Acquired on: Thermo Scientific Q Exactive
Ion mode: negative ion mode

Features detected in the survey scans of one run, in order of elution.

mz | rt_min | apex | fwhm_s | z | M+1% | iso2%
134.895 | 15.58 | 2.6e5 | 6 | - | - | -
314.905 | 15.58 | 1.5e5 | 7 | - | - | -
197.895 | 15.58 | 1.5e5 | 5 | - | - | -
143.916 | 15.58 | 1.1e5 | 8 | - | - | -
136.892 | 15.58 | 1.0e5 | 5 | - | - | -
102.056 | 15.58 | 9.0e4 | 31 | - | - | -
163.025 | 15.58 | 8.9e4 | 12 | - | - | -
178.884 | 15.58 | 8.7e4 | 4 | - | - | -
273.883 | 15.58 | 6.2e4 | 5 | - | - | -
198.893 | 15.58 | 4.3e4 | 4 | - | - | -
456.846 | 15.58 | 3.1e4 | 5 | - | - | -
274.872 | 15.59 | 2.3e5 | 5 | - | - | -
159.965 | 15.59 | 1.9e5 | 24 | - | - | -
74.024 | 15.59 | 1.4e5 | 28 | - | - | -
292.923 | 15.59 | 1.0e5 | 6 | - | - | -
412.882 | 15.59 | 5.7e4 | 5 | - | - | -
158.925 | 15.59 | 4.9e4 | 7 | - | - | -
434.864 | 15.59 | 4.2e4 | 5 | - | - | -
174.937 | 15.59 | 4.1e4 | 10 | - | - | -
275.872 | 15.59 | 3.8e4 | 4 | - | - | -
118.999 | 15.59 | 3.4e4 | 5 | - | - | -
276.895 | 15.59 | 3.4e4 | 39 | - | - | -
120.988 | 15.59 | 3.2e4 | 15 | - | - | -
140.964 | 15.60 | 1.3e5 | 12 | - | - | -
141.071 | 15.60 | 1.0e5 | 2 | - | - | -
236.903 | 15.60 | 9.6e4 | 9 | - | - | -
314.880 | 15.60 | 9.1e4 | 7 | - | - | -
80.963 | 15.60 | 4.7e4 | 13 | - | - | -
334.880 | 15.60 | 3.9e4 | 5 | - | - | -
115.921 | 15.60 | 3.9e4 | 12 | - | - | -
154.941 | 15.60 | 3.4e4 | 5 | - | - | -
269.212 | 15.61 | 2.7e5 | 2 | - | - | -
297.243 | 15.61 | 1.8e5 | 2 | - | - | -
99.047 | 15.61 | 1.6e5 | 2 | - | - | -
271.228 | 15.61 | 1.6e5 | 2 | - | - | -
156.024 | 15.61 | 1.2e5 | 2 | - | - | -
185.072 | 15.61 | 1.1e5 | 2 | - | - | -
140.977 | 15.61 | 7.6e4 | 3 | - | - | -
111.056 | 15.61 | 7.4e4 | 4 | - | - | -
120.987 | 15.61 | 5.4e4 | 13 | - | - | -
138.056 | 15.61 | 5.0e4 | 14 | - | - | -
139.088 | 15.61 | 4.9e4 | 4 | - | - | -
242.080 | 15.61 | 4.6e4 | 7 | - | - | -
125.072 | 15.61 | 4.5e4 | 5 | - | - | -
356.862 | 15.61 | 3.2e4 | 12 | - | - | -
151.088 | 15.61 | 3.0e4 | 7 | - | - | -
156.998 | 15.62 | 1.3e5 | 12 | - | - | -
141.070 | 15.63 | 1.1e5 | 4 | - | - | -
78.981 | 15.63 | 7.1e4 | 4 | - | - | -
358.887 | 15.64 | 3.3e4 | 31 | - | - | -
96.939 | 15.66 | 1.9e5 | 6 | - | - | -
280.910 | 15.66 | 3.9e4 | 40 | - | - | -
97.001 | 15.69 | 1.3e5 | 3 | - | - | -
156.998 | 15.70 | 2.0e5 | 5 | - | - | -
92.034 | 15.72 | 1.4e5 | 2 | - | - | -
144.067 | 15.72 | 1.1e5 | 4 | - | - | -
271.228 | 15.72 | 1.1e5 | 4 | - | - | -
105.017 | 15.72 | 1.0e5 | 2 | - | - | -
158.082 | 15.72 | 9.5e4 | 3 | - | - | -
118.051 | 15.72 | 9.0e4 | 2 | - | - | -
305.161 | 15.72 | 4.5e4 | 3 | - | - | -
78.936 | 15.73 | 4.2e4 | 40 | - | - | -
190.936 | 15.73 | 4.0e4 | 13 | - | - | -
191.106 | 15.73 | 3.2e4 | 5 | - | - | -
94.951 | 15.74 | 4.6e4 | 7 | - | - | -
78.981 | 15.77 | 4.1e4 | 19 | - | - | -
269.212 | 15.78 | 2.4e5 | 2 | - | - | -
271.228 | 15.78 | 1.5e5 | 2 | - | - | -
297.243 | 15.78 | 1.5e5 | 3 | - | - | -
213.150 | 15.78 | 1.4e5 | 2 | - | - | -
224.166 | 15.78 | 1.4e5 | 2 | - | - | -
200.943 | 15.78 | 1.1e5 | 138 | - | - | -
125.055 | 15.78 | 1.1e5 | 4 | - | - | -
99.047 | 15.78 | 1.0e5 | 3 | - | - | -
159.103 | 15.78 | 9.5e4 | 3 | - | - | -
173.118 | 15.78 | 9.3e4 | 3 | - | - | -
346.260 | 15.78 | 8.9e4 | 4 | - | - | -
158.082 | 15.78 | 8.8e4 | 6 | - | - | -
352.213 | 15.78 | 8.7e4 | 4 | - | - | -
144.067 | 15.78 | 8.1e4 | 3 | - | - | -
137.061 | 15.78 | 7.7e4 | 3 | - | - | -
107.036 | 15.78 | 6.6e4 | 3 | - | - | -
172.098 | 15.78 | 6.4e4 | 5 | - | - | -
147.068 | 15.78 | 5.8e4 | 4 | - | - | -
215.051 | 15.78 | 5.5e4 | 9 | - | - | -
109.030 | 15.78 | 5.5e4 | 6 | - | - | -
235.182 | 15.78 | 4.4e4 | 2 | - | - | -
227.129 | 15.78 | 4.0e4 | 10 | - | - | -
123.045 | 15.78 | 3.5e4 | 4 | - | - | -
95.050 | 15.78 | 3.1e4 | 42 | - | - | -
153.092 | 15.78 | 3.1e4 | 7 | - | - | -
239.129 | 15.78 | 2.9e4 | 7 | - | - | -
156.998 | 15.80 | 2.1e5 | 6 | - | - | -
236.988 | 15.81 | 3.6e4 | 94 | - | - | -
124.052 | 15.82 | 3.4e5 | 2 | - | - | -
155.063 | 15.82 | 8.1e4 | 19 | - | - | -
139.020 | 15.82 | 3.8e4 | 12 | - | - | -
96.939 | 15.86 | 1.1e5 | 11 | - | - | -
135.045 | 15.86 | 1.0e5 | 8 | - | - | -
127.997 | 15.86 | 3.6e4 | 10 | - | - | -
